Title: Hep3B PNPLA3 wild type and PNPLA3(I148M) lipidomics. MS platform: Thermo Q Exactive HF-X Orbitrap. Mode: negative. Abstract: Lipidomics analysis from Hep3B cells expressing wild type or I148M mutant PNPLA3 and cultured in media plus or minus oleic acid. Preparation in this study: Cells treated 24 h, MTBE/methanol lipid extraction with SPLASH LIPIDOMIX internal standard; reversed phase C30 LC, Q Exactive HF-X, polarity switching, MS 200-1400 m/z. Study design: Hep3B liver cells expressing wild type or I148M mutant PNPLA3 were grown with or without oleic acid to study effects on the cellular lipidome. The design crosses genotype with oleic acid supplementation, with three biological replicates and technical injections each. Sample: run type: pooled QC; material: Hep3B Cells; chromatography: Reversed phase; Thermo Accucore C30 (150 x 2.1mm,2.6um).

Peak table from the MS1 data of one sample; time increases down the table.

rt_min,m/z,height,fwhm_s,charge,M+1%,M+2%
12.31,299.919,1.3e5,14,-,-,-
12.31,407.168,6.2e4,15,-,-,-
12.31,212.910,5.3e4,12,-,-,-
12.31,971.506,4.1e4,9,-,-,-
12.32,271.016,8.4e4,14,-,-,-
12.32,202.928,5.1e4,5,-,-,-
12.34,825.634,2.6e5,12,-,-,-
12.34,384.935,4.7e4,12,-,-,-
12.35,226.978,1.9e5,14,-,-,-
12.35,329.032,9.2e4,19,-,-,-
12.37,799.550,2.4e5,7,-,-,-
12.37,300.096,8.5e4,21,-,-,-
12.37,690.508,7.7e4,5,1,33,-
12.37,864.570,6.0e4,13,-,-,-
12.37,232.986,4.8e4,12,-,-,-
12.37,960.663,4.5e4,7,-,-,-
12.38,812.582,2.8e5,8,-,-,-
12.38,800.547,2.5e5,20,-,-,-
12.38,698.513,1.0e5,11,1,33,-
12.38,206.972,8.6e4,46,-,-,-
12.38,964.550,7.3e4,12,1,46,-
12.38,310.931,6.5e4,20,-,-,-
12.38,910.578,5.3e4,12,-,-,-
12.38,990.566,4.0e4,13,-,-,-
12.41,724.529,8.4e4,5,-,-,-
12.41,226.966,6.2e4,13,-,-,-
12.41,984.546,4.1e4,5,-,-,-
12.41,991.569,4.0e4,8,-,-,-
12.43,242.943,1.9e5,25,-,-,-
12.43,440.419,8.2e4,12,-,-,-
12.43,1207.767,7.1e4,5,1,83,-
12.43,979.561,4.8e4,7,-,-,-
12.44,911.573,1.3e5,6,-,-,-
12.44,905.558,9.0e4,4,-,-,-
12.44,563.523,5.8e4,4,-,-,-
12.46,946.580,2.7e5,6,1,52,-
12.46,762.566,2.6e5,12,1,38,-
12.46,801.614,1.9e5,7,-,-,-
12.46,948.593,1.5e5,4,-,-,-
12.47,914.535,2.4e5,5,-,-,-
12.47,892.540,1.0e5,4,-,-,-
12.50,908.520,3.0e5,6,-,-,-
12.50,1606.123,2.5e5,5,-,-,-
12.50,1614.164,2.4e5,4,1,75,-
12.53,784.927,2.6e5,3,-,-,-
12.53,772.271,2.6e5,8,-,-,-
12.53,1640.180,2.6e5,4,1,89,-
12.53,1536.178,2.1e5,7,-,-,-
12.53,1500.098,1.6e5,5,1,88,-
12.54,918.555,3.1e5,14,1,73,-
12.54,1647.138,2.5e5,5,1,106,-
12.56,822.567,2.8e5,5,-,-,-
12.57,302.829,2.3e5,9,-,-,-
12.57,1526.112,2.3e5,11,1,108,-
12.59,201.394,3.5e5,14,-,-,-
12.59,806.494,3.3e5,5,-,-,-
12.60,201.400,2.7e5,15,-,-,-
12.63,804.740,3.3e5,10,-,-,-
12.63,796.547,2.5e5,12,-,-,-
12.63,940.551,2.2e5,13,-,-,-
12.65,886.610,2.8e5,6,-,-,-
12.67,302.831,2.3e5,18,-,-,-
12.70,649.514,2.7e5,9,-,-,-
12.70,207.899,2.1e5,16,-,-,-
12.72,832.551,2.6e5,5,-,-,-
12.72,467.446,1.6e5,8,-,-,-
12.73,207.653,2.5e5,17,-,-,-
12.73,914.554,2.5e5,10,-,-,-
12.73,847.584,2.3e5,12,-,-,-
12.73,824.650,2.2e5,14,-,-,-
12.73,207.904,1.9e5,11,-,-,-
12.75,207.648,3.2e5,14,-,-,-
12.75,831.162,2.6e5,10,3,200,-
12.75,425.400,1.5e5,12,-,-,-
12.76,963.627,2.4e5,6,-,-,-
12.76,835.606,1.8e5,8,-,-,-
12.77,803.565,1.8e5,16,-,-,-
12.79,966.566,1.9e5,9,-,-,-
12.82,944.572,2.2e5,13,-,-,-
12.82,1571.106,2.0e5,6,-,-,-
12.82,1640.185,2.0e5,11,-,-,-
12.82,722.146,1.8e5,6,-,-,-
12.83,710.968,1.9e5,7,-,-,-
12.85,1030.876,3.3e5,4,-,-,-
12.85,860.592,2.5e5,8,-,-,-
12.85,846.480,1.8e5,6,-,-,-
12.86,1641.187,2.1e5,12,-,-,-
12.88,1596.121,2.3e5,8,-,-,-
12.88,737.672,1.9e5,8,-,-,-
12.89,749.489,1.9e5,8,-,-,-
12.91,856.526,3.3e5,7,1,65,-
12.91,878.513,3.2e5,6,-,-,-
12.91,1508.068,3.1e5,7,1,100,-
12.91,743.929,3.0e5,8,-,-,-
12.91,1009.905,2.9e5,4,-,-,-
12.91,281.249,1.7e5,11,-,-,-
12.91,302.829,1.6e5,11,-,-,-
12.91,727.647,1.3e5,8,-,-,-
12.92,826.501,2.1e5,6,-,-,-
12.97,1533.075,2.6e5,4,-,-,-
